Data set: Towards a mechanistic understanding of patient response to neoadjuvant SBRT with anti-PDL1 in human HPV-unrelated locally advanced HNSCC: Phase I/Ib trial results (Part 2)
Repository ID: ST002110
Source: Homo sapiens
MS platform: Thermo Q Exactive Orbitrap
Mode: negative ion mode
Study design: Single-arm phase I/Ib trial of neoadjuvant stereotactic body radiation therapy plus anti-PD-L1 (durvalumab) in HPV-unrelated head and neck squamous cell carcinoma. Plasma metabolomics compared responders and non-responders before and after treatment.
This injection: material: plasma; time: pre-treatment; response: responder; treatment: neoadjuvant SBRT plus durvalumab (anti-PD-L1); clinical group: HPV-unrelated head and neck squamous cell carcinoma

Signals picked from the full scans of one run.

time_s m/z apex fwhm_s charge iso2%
195 231.042 2.1e4 3 - -
195 134.893 1.3e5 6 - -
195 132.043 4.8e4 45 - -
195 174.017 4.0e4 23 - -
195 157.027 3.8e4 9 - -
195 72.992 3.8e4 39 - -
195 136.890 3.7e4 3 - -
195 217.047 3.5e4 63 - -
195 124.998 3.4e4 25 - -
195 127.016 3.2e4 6 - -
195 198.065 3.0e4 11 - -
195 110.023 3.0e4 7 - -
195 189.060 3.0e4 9 - -
195 141.029 2.9e4 5 - -
195 114.018 2.7e4 9 - -
195 166.025 2.7e4 7 - -
195 253.048 2.7e4 9 - -
195 279.075 2.7e4 9 - -
195 172.034 2.6e4 3 - -
195 215.104 2.6e4 9 - -
195 289.096 2.4e4 6 - -
195 228.100 2.3e4 3 - -
196 127.016 3.4e4 4 - -
196 126.008 3.2e4 48 - -
196 214.060 2.8e4 6 - -
198 168.056 2.5e4 6 - -
198 221.121 3.8e4 11 - -
198 276.100 3.1e4 13 - -
198 155.001 2.9e4 3 - -
199 143.043 2.0e4 3 - -
199 291.075 2.5e4 3 - -
199 166.040 2.3e4 3 - -
200 157.027 3.6e4 7 - -
200 175.036 2.2e4 3 - -
200 268.095 2.8e4 9 - -
200 88.005 2.8e4 8 - -
201 162.053 3.4e4 23 - -
201 161.082 1.5e5 97 - -
201 156.056 1.4e5 96 - -
201 174.077 1.2e5 52 - -
201 148.062 9.8e4 51 - -
201 187.073 9.7e4 37 - -
201 239.105 8.6e4 32 - -
201 229.084 7.3e4 13 - -
201 201.089 7.0e4 51 - -
201 224.093 5.5e4 33 - -
201 216.088 5.4e4 50 - -
201 278.116 5.3e4 7 - -
201 201.077 4.8e4 33 - -
201 122.054 4.1e4 3 - -
201 325.184 3.8e4 9 - -
201 174.049 3.6e4 3 - -
201 173.070 3.4e4 33 - -
201 188.045 3.2e4 22 - -
201 239.032 2.9e4 4 - -
201 109.027 2.9e4 7 - -
201 265.096 2.7e4 7 - -
201 179.020 2.5e4 3 - -
201 240.052 2.5e4 3 - -
201 100.003 2.5e4 4 - -
202 158.071 5.9e4 60 - -
202 221.045 2.2e4 3 - -
202 127.016 3.1e4 5 - -
202 247.048 2.9e4 28 - -
202 279.075 2.5e4 7 - -
203 295.264 4.6e4 2 - -
203 149.082 3.2e4 58 - -
203 256.236 2.5e4 4 - -
203 186.053 2.5e4 6 - -
204 224.068 1.1e5 43 - -
204 250.084 1.0e5 50 - -
204 184.038 4.3e4 27 - -
204 192.052 4.0e4 28 - -
204 231.063 3.8e4 54 - -
204 197.065 3.6e4 46 - -
204 196.038 3.6e4 51 - -
204 174.066 3.6e4 78 - -
204 174.053 3.6e4 40 - -
204 214.048 2.5e4 3 - -
204 289.096 2.4e4 2 - -
204 157.027 3.8e4 1 - -
204 211.062 3.7e4 40 - -
204 277.059 2.5e4 2 - -
204 120.032 2.4e4 7 - -
205 228.064 3.0e4 10 - -
205 174.005 2.7e4 7 - -
206 208.062 1.4e5 33 - -
206 168.043 9.1e4 31 - -
206 196.050 7.8e4 38 - -
206 184.050 6.2e4 42 - -
206 193.039 4.9e4 11 - -
206 157.027 4.7e4 5 - -
206 232.037 4.6e4 50 - -
206 169.034 4.6e4 33 - -
206 260.069 4.4e4 30 - -
206 197.070 4.2e4 2 - -
206 211.049 4.2e4 43 - -
206 188.033 3.9e4 21 - -
206 174.049 3.6e4 2 - -
206 226.061 3.4e4 37 - -
206 147.006 3.2e4 35 - -
206 186.030 3.1e4 19 - -
206 273.064 2.9e4 3 - -
206 221.046 2.5e4 3 - -
206 139.014 2.4e4 4 - -
206 265.059 2.3e4 3 - -
206 134.058 1.6e5 39 - -
206 237.089 1.3e5 51 - -
206 200.093 1.3e5 37 - -
206 202.073 1.2e5 51 - -
206 212.093 1.1e5 50 - -
206 135.066 9.8e4 40 - -
206 238.084 9.4e4 48 - -
206 115.029 9.1e4 51 - -
206 205.072 8.2e4 38 - -
206 173.057 7.7e4 51 - -
206 190.073 6.4e4 51 - -
206 180.040 6.1e4 40 - -
206 162.077 6.0e4 38 - -
206 266.116 5.8e4 19 - -
206 178.061 4.8e4 51 - -
206 151.061 4.3e4 26 - -
206 236.057 3.9e4 32 - -
206 92.013 3.5e4 41 - -
206 164.057 3.4e4 8 - -
206 534.409 3.2e4 14 - -
206 114.018 2.9e4 5 - -
206 265.148 2.8e4 5 - -
206 276.100 2.8e4 2 - -
206 149.082 2.7e4 3 - -
206 87.007 2.5e4 2 - -
206 265.095 2.5e4 3 - -
206 252.100 1.2e5 41 - -
206 96.055 1.0e5 93 - -
206 365.264 7.7e4 7 - -
206 249.064 3.5e4 51 - -
206 802.561 3.0e4 4 - -
206 278.116 2.8e4 4 - -
206 251.080 2.8e4 7 - -
206 127.016 2.8e4 3 - -
206 180.018 2.6e4 7 - -
206 160.910 2.6e4 3 - -
206 214.109 2.3e4 4 - -
207 104.000 4.0e4 7 - -
207 152.009 3.5e4 11 - -
207 110.023 3.3e4 3 - -
207 90.016 2.6e4 3 - -
209 583.256 7.1e4 2 - -
209 243.100 4.4e4 51 - -
209 197.082 4.3e4 27 - -
209 100.003 3.9e4 14 - -
209 170.071 3.0e4 3 - -
209 150.049 2.8e4 5 - -
210 183.054 1.3e5 41 - -
210 219.042 8.7e4 31 - -
210 208.050 5.5e4 40 - -
210 106.027 5.5e4 27 - -
210 147.019 4.8e4 16 - -
210 150.017 4.7e4 16 - -
210 122.022 4.1e4 21 - -
210 182.034 4.0e4 50 - -
210 209.046 3.8e4 18 - -
210 91.005 3.6e4 31 - -
210 127.016 3.5e4 3 - -
210 166.040 3.3e4 7 - -
210 175.049 3.2e4 3 - -
210 116.011 3.1e4 4 - -
210 88.005 3.0e4 5 - -
210 273.064 2.9e4 7 - -
211 198.065 3.7e4 13 - -
211 197.070 3.6e4 4 - -
212 179.023 3.8e4 21 - -
212 160.910 2.9e4 3 - -
212 122.054 2.9e4 4 - -
212 189.060 2.7e4 7 - -
212 239.032 2.3e4 5 - -
212 117.032 3.7e4 34 - -
212 231.042 3.1e4 9 - -
212 325.184 3.1e4 4 - -
213 254.116 2.2e4 3 - -
213 509.361 6.2e4 7 - -
213 185.070 4.4e4 50 - -
213 135.055 4.3e4 52 - -
213 228.088 4.1e4 51 - -
213 238.073 3.2e4 7 - -
213 276.100 3.1e4 4 - -
213 176.093 3.1e4 6 - -
213 367.261 2.7e4 5 - -
213 172.014 2.5e4 3 - -
213 265.059 2.4e4 2 - -
213 602.346 2.1e4 2 - -
213 136.998 2.1e4 1 - -
213 291.075 2.1e4 3 - -
214 251.080 2.7e4 5 - -
214 182.023 2.4e4 3 - -
215 237.064 2.5e4 7 - -
215 152.009 2.2e4 2 - -
216 114.008 1.5e5 10 - -
216 160.070 4.9e4 40 - -
216 162.017 3.8e4 35 - -
216 235.037 3.7e4 42 - -
216 170.058 3.3e4 6 - -
216 194.021 2.9e4 7 - -
216 192.015 2.8e4 3 - -
216 262.048 2.8e4 4 - -
216 214.060 2.6e4 4 - -
216 519.390 4.7e4 20 - -
216 844.605 3.5e4 6 - -
216 278.116 2.9e4 6 - -
216 255.100 2.4e4 5 - -
217 181.051 1.5e5 50 - -
217 146.054 1.5e5 51 - -
217 183.067 1.3e5 60 - -
217 165.020 1.2e5 37 - -
217 158.054 1.1e5 41 - -
217 80.024 9.9e4 51 - -
217 189.077 8.8e4 25 - -
217 264.100 6.7e4 51 - -
217 266.080 6.3e4 45 - -
217 121.059 6.1e4 38 - -
217 159.049 4.5e4 50 - -
217 157.027 4.1e4 14 - -
217 205.026 3.9e4 3 - -
217 178.049 3.9e4 50 - -
217 247.073 3.8e4 38 - -
217 127.016 3.6e4 13 - -
217 279.075 3.4e4 2 - -
217 179.023 3.4e4 5 - -
217 186.030 3.3e4 10 - -
217 247.048 3.1e4 10 - -
217 203.068 3.1e4 4 - -
217 220.050 3.0e4 3 - -
217 168.019 3.0e4 26 - -
217 228.063 3.0e4 13 - -
217 268.059 3.0e4 7 - -
217 164.057 2.9e4 14 - -
217 109.027 2.9e4 4 - -
217 212.021 2.8e4 4 - -
217 104.000 2.8e4 5 - -
217 289.096 2.8e4 3 - -
217 173.029 2.8e4 6 - -
217 181.015 2.8e4 8 - -
217 124.027 2.6e4 6 - -
217 90.016 2.5e4 3 - -
218 193.039 3.7e4 10 - -
218 96.031 3.3e4 10 - -
218 198.061 3.0e4 4 - -
218 124.998 2.5e4 8 - -
218 198.029 3.7e4 40 - -
218 166.040 2.7e4 4 - -
218 174.005 2.5e4 3 - -
219 215.104 3.3e4 5 - -
219 148.070 3.3e4 26 - -
219 143.043 2.8e4 3 - -
219 191.093 2.6e4 1 - -
219 230.068 3.4e4 11 - -
220 379.252 1.4e5 3 1 -
220 613.559 6.8e4 3 - -
220 134.054 6.4e4 51 - -
220 251.105 4.3e4 59 - -
220 166.025 3.4e4 4 - -
220 109.014 3.3e4 7 - -
220 291.111 3.1e4 7 - -
220 253.048 2.7e4 5 - -
220 567.535 1.1e5 2 - -
220 329.270 8.3e4 3 - -
220 319.241 5.1e4 2 - -
220 143.047 4.2e4 33 - -
220 256.059 2.7e4 3 - -
220 180.018 2.7e4 9 - -
220 189.060 2.7e4 8 - -
220 255.100 2.4e4 3 - -
220 174.005 2.2e4 3 - -
221 131.043 9.3e4 95 - -
221 233.058 5.9e4 32 - -
221 173.065 5.8e4 51 - -
221 159.054 5.6e4 10 - -
221 195.054 4.9e4 11 - -
221 174.017 4.2e4 16 - -
221 174.049 4.1e4 4 - -
221 129.045 3.7e4 51 - -
221 278.079 3.5e4 47 - -
221 145.022 3.4e4 37 - -
221 255.063 3.2e4 30 - -
221 179.023 3.1e4 4 - -
221 210.078 1.3e5 51 - -
221 248.069 7.7e4 46 - -
221 226.084 6.9e4 35 - -
221 263.080 4.5e4 16 - -
221 187.081 3.8e4 6 - -
221 277.095 3.5e4 37 - -
221 276.100 3.5e4 6 - -
221 280.095 3.1e4 4 - -
221 122.022 2.8e4 7 - -
221 265.096 2.7e4 5 - -
221 191.020 2.7e4 3 - -
221 205.026 2.6e4 3 - -
221 214.048 2.6e4 3 - -
221 193.072 2.5e4 2 - -
221 125.054 2.4e4 3 - -
222 170.071 2.7e4 11 - -
223 157.027 2.7e4 2 - -
223 117.032 2.7e4 3 - -
225 874.490 1.6e4 2 - -
226 792.532 4.4e4 4 - -
226 351.203 9.4e4 2 - -
226 365.218 6.6e4 3 - -
226 116.034 6.6e4 2 - -
226 305.197 5.0e4 4 - -
226 534.409 3.4e4 5 - -
226 737.538 3.1e4 4 - -
226 130.956 2.9e4 4 - -
226 449.295 2.9e4 1 - -
226 88.003 1.6e5 4 - -
226 102.955 1.6e5 1 - -
226 842.591 1.5e5 3 1 -
226 588.331 1.4e5 3 1 -
226 868.608 1.3e5 3 1 -
226 476.278 1.2e5 2 1 -
226 830.593 1.2e5 3 1 -
226 134.046 9.0e4 2 - -
226 137.034 8.7e4 3 - -
226 826.561 8.6e4 3 1 -
226 526.315 8.5e4 3 - -
226 285.083 8.3e4 18 - -
226 828.576 7.5e4 3 1 -
226 628.363 7.0e4 2 - -
226 864.576 6.6e4 3 1 -
226 854.592 6.6e4 2 1 -
226 288.778 6.4e4 18 - -
226 866.592 6.2e4 2 1 -
226 500.279 6.0e4 2 - -
226 759.566 5.8e4 2 1 -
226 885.549 5.3e4 2 1 -
226 582.378 4.7e4 3 - -
226 787.598 4.5e4 3 - -
226 203.092 4.4e4 7 - -
226 857.675 3.9e4 3 1 -
226 512.299 3.9e4 2 - -
226 341.999 3.8e4 3 - -
226 540.332 3.8e4 3 - -
226 861.551 3.7e4 3 - -
226 92.927 3.7e4 3 - -
226 762.510 3.5e4 2 - -
226 436.283 3.5e4 2 - -
226 102.018 3.3e4 3 - -
226 462.299 3.3e4 3 - -
226 182.031 3.3e4 2 - -
226 614.346 3.1e4 2 - -
226 790.563 3.0e4 2 - -
226 94.924 2.8e4 1 - -
226 568.362 2.8e4 3 - -
226 745.551 2.8e4 2 - -
226 742.539 2.8e4 2 - -
226 219.087 2.7e4 3 - -
226 852.576 2.7e4 2 - -
226 845.672 2.7e4 2 - -
226 156.000 2.6e4 9 - -
226 750.545 2.4e4 3 - -
226 174.886 2.4e4 2 - -
226 229.108 2.3e4 6 - -
226 722.513 2.2e4 2 - -
226 850.559 2.2e4 2 - -
226 231.087 2.2e4 2 - -
226 843.659 2.1e4 2 - -
226 766.539 1.8e4 2 - -
227 72.992 1.6e5 2 - -
227 138.066 1.6e5 2 - -
227 163.061 1.6e5 2 - -
227 108.055 1.5e5 2 - -
227 96.055 1.5e5 2 - -
227 234.975 1.4e5 2 - -
227 100.003 1.4e5 2 - -
227 148.062 1.4e5 2 - -
227 142.974 1.3e5 2 - -
227 134.071 1.3e5 3 - -
227 150.066 1.3e5 4 - -
227 215.104 1.2e5 1 - -
227 162.077 1.2e5 2 - -
227 208.934 1.2e5 2 - -
227 177.077 1.1e5 2 - -
227 175.062 9.9e4 2 - -
227 149.082 9.8e4 1 - -
227 235.973 9.6e4 2 - -
227 115.002 9.4e4 2 - -
227 213.089 9.2e4 3 - -
227 211.921 8.9e4 4 - -
227 200.093 8.7e4 3 - -
227 201.089 8.4e4 2 - -
227 81.044 8.0e4 2 - -
227 133.039 7.6e4 2 - -
227 188.093 7.4e4 2 - -
227 99.924 7.3e4 4 - -
227 871.691 7.2e4 2 1 -
227 174.078 7.1e4 2 - -
227 189.077 7.1e4 2 - -
227 165.077 6.8e4 3 - -
227 156.943 6.3e4 2 - -
227 240.100 6.1e4 3 - -
227 94.040 6.1e4 2 - -
